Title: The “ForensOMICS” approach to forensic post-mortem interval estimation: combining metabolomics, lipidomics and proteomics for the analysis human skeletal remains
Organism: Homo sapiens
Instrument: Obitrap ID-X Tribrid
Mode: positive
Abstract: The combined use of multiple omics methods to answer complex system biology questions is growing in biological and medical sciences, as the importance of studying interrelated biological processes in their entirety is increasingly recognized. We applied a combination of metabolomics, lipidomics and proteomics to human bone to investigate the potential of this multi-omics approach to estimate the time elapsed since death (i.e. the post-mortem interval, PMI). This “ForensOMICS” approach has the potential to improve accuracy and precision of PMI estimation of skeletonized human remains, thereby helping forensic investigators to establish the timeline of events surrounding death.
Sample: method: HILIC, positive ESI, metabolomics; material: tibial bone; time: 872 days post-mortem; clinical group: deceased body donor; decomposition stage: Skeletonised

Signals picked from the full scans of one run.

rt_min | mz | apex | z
1.81 | 223.1688 | 2.2e5 | -
1.82 | 603.4235 | 2.2e5 | -
1.82 | 481.3517 | 2.0e5 | -
1.83 | 329.2476 | 3.5e5 | -
1.83 | 556.3826 | 2.8e5 | -
1.83 | 392.2457 | 2.1e5 | -
1.84 | 732.5452 | 4.8e5 | -
1.84 | 716.5504 | 4.4e5 | -
1.84 | 678.4768 | 4.3e5 | -
1.84 | 424.3058 | 3.8e5 | -
1.84 | 383.2791 | 3.7e5 | -
1.84 | 477.3570 | 3.5e5 | -
1.84 | 185.1168 | 3.5e5 | -
1.84 | 722.5048 | 3.4e5 | -
1.84 | 364.2457 | 3.4e5 | -
1.84 | 760.5756 | 3.4e5 | -
1.84 | 394.2600 | 3.2e5 | -
1.84 | 524.3211 | 3.1e5 | -
1.84 | 343.2270 | 3.0e5 | -
1.84 | 380.2795 | 3.0e5 | -
1.84 | 568.3468 | 3.0e5 | -
1.84 | 426.2848 | 2.4e5 | -
1.84 | 462.3209 | 2.3e5 | -
1.84 | 672.4657 | 2.2e5 | -
1.84 | 588.4312 | 1.9e5 | -
1.84 | 105.4127 | 1.6e5 | -
1.85 | 284.2213 | 4.1e5 | -
1.85 | 482.3474 | 4.1e5 | -
1.85 | 498.3422 | 3.6e5 | -
1.85 | 996.6024 | 3.3e5 | -
1.85 | 529.4082 | 3.3e5 | -
1.85 | 293.1949 | 3.3e5 | -
1.85 | 336.3100 | 3.1e5 | -
1.85 | 396.2742 | 3.1e5 | -
1.85 | 365.2686 | 2.7e5 | -
1.85 | 211.1687 | 2.5e5 | -
1.85 | 621.4347 | 2.5e5 | -
1.85 | 804.6018 | 2.5e5 | -
1.85 | 412.2690 | 2.5e5 | -
1.85 | 282.2421 | 1.8e5 | -
1.88 | 474.8627 | 4.4e5 | -
1.88 | 344.2268 | 2.0e5 | -
1.89 | 460.8469 | 4.4e5 | -
1.89 | 175.1477 | 1.8e5 | -
1.90 | 294.2054 | 4.5e5 | -
1.90 | 359.2215 | 4.4e5 | -
1.90 | 361.2378 | 4.2e5 | -
1.90 | 254.2109 | 4.2e5 | -
1.90 | 414.3573 | 4.2e5 | -
1.90 | 380.3370 | 4.0e5 | -
1.90 | 312.2158 | 4.0e5 | -
1.90 | 298.2365 | 3.6e5 | -
1.90 | 356.2427 | 3.6e5 | -
1.90 | 298.2005 | 3.5e5 | -
1.90 | 480.3316 | 3.5e5 | -
1.90 | 169.1218 | 3.5e5 | -
1.90 | 342.2270 | 3.2e5 | -
1.90 | 307.2091 | 3.2e5 | -
1.90 | 413.3088 | 3.0e5 | -
1.90 | 430.3159 | 2.9e5 | -
1.90 | 165.1269 | 2.8e5 | -
1.90 | 245.2258 | 2.5e5 | -
1.90 | 358.2948 | 2.5e5 | -
1.90 | 258.1977 | 2.5e5 | -
1.90 | 167.1062 | 2.3e5 | -
1.90 | 227.1271 | 2.2e5 | -
1.91 | 348.2164 | 4.1e5 | -
1.91 | 484.3625 | 4.0e5 | -
1.91 | 345.2269 | 3.8e5 | -
1.91 | 499.3128 | 3.7e5 | -
1.91 | 386.2535 | 3.6e5 | -
1.91 | 280.1894 | 3.3e5 | -
1.91 | 400.3417 | 3.2e5 | -
1.91 | 360.2375 | 3.1e5 | -
1.91 | 408.3104 | 3.0e5 | -
1.91 | 273.1842 | 2.8e5 | -
1.91 | 392.2794 | 2.7e5 | -
1.91 | 465.3199 | 2.6e5 | -
1.91 | 279.0926 | 2.4e5 | -
1.91 | 631.4483 | 2.2e5 | -
1.91 | 341.2681 | 2.0e5 | -
1.91 | 278.2110 | 1.8e5 | -
1.91 | 268.1900 | 1.7e5 | -
1.92 | 455.3361 | 3.5e5 | -
1.92 | 249.1843 | 3.0e5 | -
1.92 | 146.9799 | 1.7e5 | -
1.92 | 121.1008 | 1.5e5 | -
1.94 | 980.5926 | 4.6e5 | 1
1.94 | 367.2093 | 4.5e5 | -
1.94 | 526.8870 | 3.9e5 | -
1.94 | 332.2788 | 3.7e5 | -
1.94 | 270.2058 | 2.3e5 | -
1.94 | 463.3413 | 1.9e5 | -
1.94 | 209.1165 | 1.8e5 | -
1.94 | 262.2237 | 1.7e5 | -
1.94 | 346.2000 | 1.7e5 | -
1.94 | 398.2897 | 4.5e5 | -
1.94 | 524.3731 | 4.3e5 | 3
1.94 | 834.6112 | 3.4e5 | -
1.94 | 639.3964 | 2.7e5 | -
